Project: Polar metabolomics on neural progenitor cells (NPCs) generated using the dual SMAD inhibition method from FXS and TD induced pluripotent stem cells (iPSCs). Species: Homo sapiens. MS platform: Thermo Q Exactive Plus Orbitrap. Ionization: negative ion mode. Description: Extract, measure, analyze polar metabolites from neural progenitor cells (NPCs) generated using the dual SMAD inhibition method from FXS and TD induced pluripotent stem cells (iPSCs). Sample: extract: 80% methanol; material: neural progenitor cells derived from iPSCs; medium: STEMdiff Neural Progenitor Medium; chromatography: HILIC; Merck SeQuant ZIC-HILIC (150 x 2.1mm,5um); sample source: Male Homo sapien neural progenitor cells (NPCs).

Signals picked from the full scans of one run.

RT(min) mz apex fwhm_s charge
9.13 231.100 1.6e5 5 -
9.13 137.071 1.5e5 9 -
9.13 181.051 1.5e5 17 -
9.13 149.082 1.5e5 9 -
9.13 199.097 1.4e5 20 -
9.13 234.099 1.4e5 6 -
9.13 176.065 1.4e5 14 -
9.13 280.104 6.6e5 10 -
9.13 248.957 1.9e5 8 -
9.15 398.956 1.4e6 7 1
9.15 360.016 1.0e6 9 -
9.15 258.038 5.3e5 10 -
9.15 273.038 4.2e5 13 -
9.15 380.945 2.5e5 7 -
9.15 344.039 2.3e5 11 -
9.15 357.000 2.2e5 7 -
9.15 460.086 2.0e5 7 1
9.15 220.084 1.9e5 9 -
9.15 207.014 1.7e5 14 -
9.15 416.967 1.5e5 6 -
9.15 613.140 1.3e6 10 1
9.15 379.029 1.1e6 9 -
9.15 628.058 7.8e5 13 -
9.15 450.102 2.8e5 8 1
9.17 138.066 8.6e5 46 -
9.17 115.014 3.6e5 27 -
9.17 109.003 1.9e5 9 -
9.17 96.044 1.7e5 24 -
9.17 72.992 1.6e5 10 -
9.17 106.036 1.5e5 11 -
9.18 246.968 9.7e5 11 -
9.18 228.957 2.2e5 11 -
9.20 324.946 6.4e5 9 -
9.20 90.970 2.8e5 37 -
9.20 476.075 6.3e5 10 1
9.22 209.030 7.1e5 14 -
9.22 74.992 2.7e5 37 -
9.22 372.971 2.0e5 10 1
9.22 390.982 1.7e5 10 -
9.22 83.012 1.7e5 13 -
9.24 111.007 5.2e5 14 -
9.24 203.067 3.5e5 11 -
9.24 85.028 3.4e5 31 -
9.24 99.007 3.1e5 24 -
9.24 165.040 2.6e5 38 -
9.24 102.018 1.6e5 17 -
9.27 172.957 4.4e5 10 -
9.27 171.040 3.1e5 10 -
9.27 124.039 1.8e5 38 -
9.27 166.995 1.6e5 7 -
9.27 187.098 1.5e5 14 -
9.29 233.078 3.5e5 13 1
9.29 92.032 2.1e5 50 -
9.29 344.976 1.5e5 9 -
9.29 106.044 1.4e5 9 -
9.30 229.083 4.9e5 10 1
9.30 323.078 2.0e5 7 -
9.30 308.016 1.9e5 7 -
9.30 347.040 1.9e5 10 1
9.30 334.078 1.5e5 10 1
9.32 217.989 4.3e5 7 -
9.32 161.993 2.5e5 9 -
9.32 260.089 1.9e5 14 -
9.32 295.967 1.8e5 6 -
9.32 217.084 1.4e5 19 -
9.32 303.013 8.2e5 6 1
9.32 444.033 3.1e5 4 -
9.32 340.998 2.6e5 5 -
9.32 466.015 1.4e5 6 -
9.34 107.024 1.4e6 36 -
9.34 167.996 8.5e5 9 -
9.34 158.071 4.3e5 31 -
9.34 143.035 2.6e5 20 -
9.34 122.071 2.2e5 26 -
9.34 168.040 2.2e5 21 -
9.34 189.041 2.2e5 28 -
9.34 275.125 2.1e5 8 1
9.34 132.039 2.0e5 21 -
9.34 201.089 1.8e5 26 -
9.34 178.073 1.7e5 21 -
9.34 197.083 1.4e5 20 -
9.34 400.990 3.7e5 4 -
9.34 467.092 1.8e5 9 1
9.36 82.040 1.2e6 41 -
9.36 259.971 7.4e5 4 -
9.36 297.956 4.9e5 4 -
9.36 137.046 3.4e5 31 -
9.36 104.024 3.2e5 40 -
9.36 76.003 2.8e5 26 -
9.36 84.019 2.6e5 34 -
9.36 84.027 2.3e5 30 -
9.36 193.035 2.2e5 16 -
9.37 357.948 4.8e5 5 -
9.37 377.922 2.4e5 4 -
9.37 284.948 1.7e5 4 -
9.39 261.029 6.6e5 6 1
9.39 314.880 1.8e5 4 -
9.39 404.054 1.7e5 13 -
9.39 455.912 1.6e5 9 -
9.39 530.173 1.6e5 11 1
9.39 326.989 5.8e5 6 1
9.39 489.994 2.3e5 8 1
9.39 335.966 2.1e5 8 -
9.39 455.925 1.6e5 5 -
9.41 265.148 3.4e5 34 1
9.41 207.014 2.0e5 6 -
9.41 479.870 1.4e5 10 -
9.43 219.978 4.0e5 11 -
9.43 176.926 3.3e5 6 -
9.43 555.865 2.8e5 9 -
9.43 433.943 2.6e5 10 -
9.43 149.035 2.5e5 23 -
9.43 311.169 2.4e5 50 -
9.43 180.077 2.3e5 36 -
9.43 153.030 2.3e5 53 -
9.43 155.045 1.8e5 30 -
9.43 182.963 1.5e5 34 -
9.44 457.889 8.0e5 9 1
9.44 531.920 2.7e5 10 -
9.46 390.901 1.1e6 14 -
9.46 94.003 7.1e5 28 -
9.46 170.996 2.6e5 90 -
9.46 281.116 1.8e5 5 -
9.46 402.995 1.8e5 10 -
9.46 176.860 1.6e5 10 -
9.46 257.079 1.5e5 7 -
9.46 264.100 1.5e5 7 -
9.46 103.039 1.5e5 10 -
9.48 97.972 3.3e5 13 -
9.48 97.434 2.1e5 14 -
9.48 279.164 1.5e5 35 -
9.51 187.062 1.4e6 9 -
9.51 116.024 8.7e5 31 -
9.51 201.078 8.3e5 10 -
9.51 210.078 7.3e5 31 -
9.51 213.089 6.7e5 10 -
9.51 228.089 6.7e5 3 -
9.51 183.067 6.6e5 10 -
9.51 225.089 6.5e5 7 1
9.51 212.094 5.5e5 21 -
9.51 164.082 5.5e5 38 -
9.51 117.019 5.2e5 4 -
9.51 96.938 4.8e5 10 -
9.51 96.999 4.7e5 10 -
9.51 142.040 4.4e5 10 -
9.51 488.878 4.3e5 11 -
9.51 634.746 4.2e5 9 -
9.51 96.974 4.2e5 13 -
9.51 199.062 4.0e5 31 -
9.51 243.100 3.9e5 3 -
9.51 237.089 3.9e5 3 -
9.51 211.073 3.8e5 9 -
9.51 241.084 3.6e5 7 -
9.51 151.061 3.4e5 30 -
9.51 239.105 3.4e5 3 -
9.51 255.100 3.1e5 7 -
9.51 226.073 3.1e5 7 -
9.51 227.068 3.1e5 3 -
9.51 223.073 3.1e5 3 -
9.51 267.100 3.1e5 6 -
9.51 251.105 3.0e5 4 -
9.51 244.084 3.0e5 3 -
9.51 230.068 2.9e5 6 -
9.51 227.105 2.7e5 7 -
9.51 298.859 2.5e5 13 -
9.51 231.089 2.3e5 4 -
9.51 253.084 2.3e5 7 -
9.51 117.045 2.2e5 13 -
9.51 115.029 2.2e5 7 -
9.51 218.104 2.2e5 30 -
9.51 148.062 2.1e5 7 -
9.51 96.506 2.1e5 10 -
9.51 172.070 2.0e5 7 -
9.51 236.094 1.8e5 3 -
9.51 239.069 1.8e5 7 -
9.51 282.111 1.8e5 4 -
9.51 280.036 1.8e5 17 -
9.51 242.068 1.7e5 9 -
9.51 300.909 1.7e5 13 -
9.51 254.105 1.6e5 4 -
9.51 103.002 1.6e5 11 -
9.51 258.100 1.5e5 7 -
9.51 136.961 1.5e5 29 -
9.51 233.068 1.5e5 4 -
9.51 316.869 6.4e5 14 -
9.53 398.886 1.4e6 13 -
9.53 96.975 4.4e5 6 -
9.53 397.890 3.3e5 10 -
9.53 212.075 2.1e5 54 -
9.53 586.854 2.0e5 7 -
9.53 363.125 1.6e5 13 -
9.53 496.864 1.8e5 13 -
9.55 357.000 9.2e5 10 -
9.55 610.800 8.0e5 16 1
9.55 133.007 4.2e5 11 -
9.55 294.928 3.2e5 10 -
9.56 652.757 3.1e5 17 -
9.56 618.786 1.8e5 10 -
9.58 78.960 4.6e5 9 -
9.58 554.779 3.2e5 16 -
